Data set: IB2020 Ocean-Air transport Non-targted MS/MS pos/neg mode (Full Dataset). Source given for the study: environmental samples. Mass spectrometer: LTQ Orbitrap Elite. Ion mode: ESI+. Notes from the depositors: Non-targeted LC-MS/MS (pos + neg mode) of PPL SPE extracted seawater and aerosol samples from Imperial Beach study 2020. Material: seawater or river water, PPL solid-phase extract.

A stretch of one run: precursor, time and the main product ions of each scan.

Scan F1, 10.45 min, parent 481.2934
365.209 : 16; 421.272 : 100

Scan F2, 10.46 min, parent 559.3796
121.101 : 6; 149.132 : 6; 193.121 : 6; 209.117 : 8; 233.152 : 6; 237.111 : 23; 291.119 : 10; 331.186 : 100
433.252 : 8; 501.371 : 9; 523.300 : 8

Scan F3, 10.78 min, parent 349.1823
348.053 : 2; 349.003 : 3; 349.070 : 21; 349.181 : 100; 349.248 : 4

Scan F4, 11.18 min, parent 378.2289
295.155 : 5; 321.158 : 100; 378.227 : 65

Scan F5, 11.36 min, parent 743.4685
85.101 : 6; 89.060 : 8; 91.017 : 4; 95.931 : 4; 124.999 : 5; 142.938 : 7; 195.003 : 9; 197.830 : 5
225.747 : 4; 285.240 : 16; 301.023 : 4; 469.274 : 100; 515.257 : 21; 743.466 : 67

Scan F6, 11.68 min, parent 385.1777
385.177 : 100; 385.290 : 11

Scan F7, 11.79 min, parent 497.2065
80.947 : 73; 125.935 : 9; 126.943 : 33; 359.290 : 12; 393.255 : 5; 433.235 : 3; 461.228 : 21; 497.203 : 100

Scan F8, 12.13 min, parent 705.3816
127.973 : 17; 143.133 : 17; 196.015 : 19; 279.059 : 41; 327.074 : 18; 341.262 : 18; 355.280 : 94; 385.174 : 38
390.309 : 17; 399.308 : 100; 404.386 : 17; 429.309 : 29; 435.245 : 27; 639.436 : 17

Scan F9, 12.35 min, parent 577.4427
60.018 : 1; 203.006 : 1; 206.120 : 1; 295.993 : 1; 325.160 : 12; 383.239 : 1; 405.222 : 11; 425.319 : 1
447.303 : 3; 453.803 : 1; 519.308 : 1; 544.667 : 1; 561.452 : 1; 577.441 : 100

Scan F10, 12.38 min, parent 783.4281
270.984 : 11; 273.178 : 10; 329.026 : 5; 555.217 : 100; 556.220 : 23; 783.424 : 48

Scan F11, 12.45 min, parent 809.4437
270.984 : 16; 273.179 : 6; 299.194 : 7; 329.026 : 8; 555.217 : 100; 556.220 : 13; 581.232 : 49; 582.234 : 6
809.439 : 79

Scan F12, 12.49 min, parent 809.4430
270.985 : 17; 273.179 : 6; 299.194 : 8; 329.026 : 8; 555.217 : 100; 556.220 : 19; 581.233 : 54; 582.237 : 12
809.440 : 73

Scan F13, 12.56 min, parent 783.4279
270.984 : 11; 273.179 : 9; 329.026 : 5; 555.218 : 100; 556.221 : 24; 557.219 : 7; 783.425 : 45

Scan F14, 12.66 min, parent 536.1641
91.057 : 6; 149.044 : 14; 167.055 : 31; 223.062 : 7; 239.094 : 9; 281.049 : 12; 299.060 : 100; 344.975 : 16
359.026 : 14; 415.035 : 17

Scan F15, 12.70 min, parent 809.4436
270.984 : 17; 273.178 : 6; 299.194 : 10; 329.025 : 10; 555.217 : 100; 556.219 : 8; 581.233 : 55; 582.233 : 4
809.440 : 76

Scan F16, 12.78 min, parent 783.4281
270.985 : 11; 273.178 : 9; 329.026 : 5; 555.218 : 100; 556.221 : 21; 783.425 : 46

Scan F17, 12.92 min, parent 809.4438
230.990 : 5; 270.984 : 15; 299.193 : 7; 329.025 : 7; 555.218 : 100; 581.233 : 57; 809.440 : 89

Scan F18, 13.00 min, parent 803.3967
270.984 : 23; 273.179 : 10; 293.147 : 11; 329.025 : 13; 555.217 : 100; 556.221 : 21; 575.186 : 90; 576.189 : 23
803.393 : 80

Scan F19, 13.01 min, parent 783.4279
270.984 : 9; 273.178 : 8; 329.024 : 5; 555.217 : 100; 555.392 : 9; 556.405 : 4; 557.405 : 13; 783.423 : 50

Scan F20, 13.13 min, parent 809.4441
270.984 : 22; 273.178 : 11; 299.193 : 14; 329.026 : 11; 555.217 : 100; 556.221 : 10; 581.232 : 92; 582.234 : 11
809.439 : 84

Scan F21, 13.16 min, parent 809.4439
270.985 : 17; 273.178 : 8; 288.994 : 4; 299.195 : 11; 329.027 : 9; 555.217 : 90; 556.218 : 7; 581.233 : 83
582.233 : 7; 809.440 : 100

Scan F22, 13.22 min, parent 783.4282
270.985 : 11; 273.179 : 8; 329.026 : 5; 555.218 : 100; 783.425 : 52

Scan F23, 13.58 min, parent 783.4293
270.986 : 8; 273.181 : 8; 285.242 : 5; 325.233 : 12; 329.029 : 5; 347.219 : 9; 555.217 : 100; 557.414 : 48
783.424 : 50

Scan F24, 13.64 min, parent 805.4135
270.984 : 20; 273.178 : 9; 295.162 : 11; 329.026 : 10; 555.217 : 98; 577.202 : 75; 805.408 : 100

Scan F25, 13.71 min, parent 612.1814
91.057 : 37; 167.054 : 27; 239.094 : 47; 240.094 : 13; 241.090 : 22; 285.008 : 27; 287.006 : 21; 299.060 : 35
300.061 : 15; 301.058 : 31; 355.068 : 56; 356.068 : 39; 357.066 : 100; 420.991 : 19

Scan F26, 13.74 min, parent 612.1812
91.057 : 34; 167.054 : 24; 221.083 : 16; 239.094 : 39; 241.091 : 20; 285.008 : 31; 287.006 : 21; 299.061 : 32
300.059 : 14; 301.058 : 30; 355.068 : 61; 356.069 : 36; 357.066 : 100; 420.992 : 14

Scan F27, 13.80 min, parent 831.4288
167.055 : 6; 239.094 : 10; 270.984 : 23; 273.179 : 9; 299.060 : 15; 321.178 : 12; 329.026 : 11; 355.068 : 17
359.027 : 8; 555.218 : 100; 556.222 : 21; 603.217 : 63; 604.222 : 17; 831.425 : 78

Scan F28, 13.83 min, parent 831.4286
270.985 : 25; 273.179 : 10; 288.995 : 5; 321.179 : 13; 329.026 : 12; 555.218 : 100; 556.221 : 26; 557.220 : 4
603.217 : 70; 604.221 : 21; 831.425 : 75

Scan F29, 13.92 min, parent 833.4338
270.985 : 11; 271.988 : 4; 272.981 : 6; 273.179 : 8; 321.178 : 8; 329.027 : 7; 331.026 : 4; 555.218 : 15
556.221 : 31; 557.219 : 58; 603.217 : 8; 604.220 : 22; 605.219 : 50; 833.428 : 100
